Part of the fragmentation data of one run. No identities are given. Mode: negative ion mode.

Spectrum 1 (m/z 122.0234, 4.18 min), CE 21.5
53.467 6
66.245 6
70.182 55
94.029 31
97.269 6
122.023 100

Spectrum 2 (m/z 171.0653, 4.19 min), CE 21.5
109.065 19
111.080 10
114.933 11
115.919 7
116.004 8
127.075 100
127.111 11
171.066 44

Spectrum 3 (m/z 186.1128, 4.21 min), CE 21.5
58.037 2
63.048 2
110.012 2
125.059 2
125.096 69
139.889 3
142.897 4
158.892 7
169.086 3
183.155 2
186.113 100

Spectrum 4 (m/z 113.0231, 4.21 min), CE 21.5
68.994 100

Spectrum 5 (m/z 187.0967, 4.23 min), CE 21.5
52.974 1
53.920 1
56.049 1
59.012 2
71.021 5
86.005 1
97.065 1
99.924 2
113.925 4
115.920 2
116.927 2
125.096 50
126.099 4
142.897 2
143.106 2
143.898 4
158.892 2
159.893 4
169.087 3
187.097 100

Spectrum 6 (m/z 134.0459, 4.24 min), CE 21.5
99.924 4
101.932 4
102.930 2
115.920 4
116.919 100
117.917 17
117.925 2
134.046 35

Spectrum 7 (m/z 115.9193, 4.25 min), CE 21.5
99.924 12
115.919 100

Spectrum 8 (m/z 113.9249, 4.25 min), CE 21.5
68.994 13
69.998 12
97.930 11
113.925 100

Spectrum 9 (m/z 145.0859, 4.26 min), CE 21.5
83.049 2
99.924 8
100.932 76
101.059 3
101.932 9
115.919 100
116.919 10
116.927 4
145.086 2

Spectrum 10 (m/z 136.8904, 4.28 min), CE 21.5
51.972 1
93.033 4
99.925 1
111.116 1
136.890 100

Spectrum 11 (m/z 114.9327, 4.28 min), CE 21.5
68.994 5
97.930 10
99.924 92
114.933 100

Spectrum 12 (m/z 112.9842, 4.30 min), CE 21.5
68.994 100
70.986 1
112.984 9

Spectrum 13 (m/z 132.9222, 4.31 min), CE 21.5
100.932 8
115.919 100
116.919 5
132.922 19

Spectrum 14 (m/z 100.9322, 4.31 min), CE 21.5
99.924 28
100.899 1
100.925 24
100.932 100
100.962 1

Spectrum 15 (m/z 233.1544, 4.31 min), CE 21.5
83.048 1
159.065 1
233.154 100

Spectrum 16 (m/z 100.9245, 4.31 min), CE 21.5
83.929 2
100.925 100

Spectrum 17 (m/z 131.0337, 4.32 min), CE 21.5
85.064 10
87.044 26
98.938 5
99.924 29
113.925 100
131.034 9

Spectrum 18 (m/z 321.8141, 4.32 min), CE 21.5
106.997 43
156.108 45
162.839 100
188.225 47
199.105 44
227.794 70
236.957 50
245.806 47

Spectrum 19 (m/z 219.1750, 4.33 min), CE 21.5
218.850 2
219.130 1
219.175 100
219.219 1

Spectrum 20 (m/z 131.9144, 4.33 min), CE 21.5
99.924 7
100.932 6
115.919 100

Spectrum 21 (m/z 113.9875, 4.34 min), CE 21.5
68.994 94
69.998 98
97.930 100
113.988 23

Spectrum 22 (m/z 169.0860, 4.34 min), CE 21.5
71.049 4
97.064 4
125.059 8
125.096 100
133.019 3
134.894 7
158.814 3
169.086 34

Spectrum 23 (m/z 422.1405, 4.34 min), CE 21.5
86.930 9
99.924 100
100.932 20
115.919 59
144.922 52
272.773 12
377.142 93

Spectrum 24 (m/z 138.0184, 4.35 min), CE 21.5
70.042 37
72.082 4
108.020 5
111.007 4
138.018 100

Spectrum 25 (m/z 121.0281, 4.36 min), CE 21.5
94.028 6
121.028 100

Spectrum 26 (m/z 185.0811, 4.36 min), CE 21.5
85.934 5
87.864 5
90.859 5
99.924 9
113.095 6
123.080 10
125.096 24
138.889 6
140.867 5
140.899 24
141.091 100
156.894 24
167.070 6
185.081 62

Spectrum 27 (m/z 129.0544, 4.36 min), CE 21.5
84.937 54
85.028 100
99.924 89
101.023 33

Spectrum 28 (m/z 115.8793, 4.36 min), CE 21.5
70.469 10
99.924 100

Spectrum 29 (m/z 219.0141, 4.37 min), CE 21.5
218.850 2
219.131 1
219.175 100
219.219 1

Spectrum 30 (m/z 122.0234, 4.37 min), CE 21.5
52.114 4
54.157 4
56.226 4
63.801 5
69.340 4
69.643 53
69.647 10
94.028 34
97.266 10
98.631 5
122.023 100

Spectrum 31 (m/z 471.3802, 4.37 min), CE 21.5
102.055 100
445.178 38
465.330 36

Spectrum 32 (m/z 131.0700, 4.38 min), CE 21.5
63.018 4
67.052 5
69.033 5
80.007 4
85.064 15
87.044 58
98.938 7
99.924 45
113.023 6
113.925 100
131.070 19

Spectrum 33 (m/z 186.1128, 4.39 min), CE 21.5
55.049 2
78.043 2
125.096 68
141.904 2
142.095 3
142.897 3
158.893 5
186.113 100

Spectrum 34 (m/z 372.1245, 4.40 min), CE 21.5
57.901 8
95.872 9
99.924 56
100.932 12
115.919 36
117.047 8
144.922 42
199.850 9
200.858 21
212.911 15
213.918 13
266.954 8
282.148 10
327.127 100

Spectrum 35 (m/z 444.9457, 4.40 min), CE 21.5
59.412 14
65.935 13
70.397 100
75.577 14
96.791 13
123.220 15
199.851 14
360.480 14
379.232 15

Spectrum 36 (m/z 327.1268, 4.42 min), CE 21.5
69.952 19
75.007 7
99.924 2
115.919 2
116.927 13
187.773 2
199.850 4
200.851 2
237.743 2
283.136 4
327.127 100

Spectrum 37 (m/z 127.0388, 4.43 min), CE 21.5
52.965 30
83.049 100
83.998 34
127.039 52

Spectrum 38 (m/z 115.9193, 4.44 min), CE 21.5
70.848 2
99.924 11
115.919 100

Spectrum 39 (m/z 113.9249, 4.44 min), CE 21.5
68.994 12
69.998 11
97.930 11
113.925 100

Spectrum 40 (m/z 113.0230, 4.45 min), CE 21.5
68.994 100

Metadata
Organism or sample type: Solanum lycopersicum
MS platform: Thermo Q Exactive Plus Orbitrap
Material: roots
Extract: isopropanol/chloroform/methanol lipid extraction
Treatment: control (no waterlogging)
Strain: Moneymaker
Method: C30 reversed phase, negative mode
Sample: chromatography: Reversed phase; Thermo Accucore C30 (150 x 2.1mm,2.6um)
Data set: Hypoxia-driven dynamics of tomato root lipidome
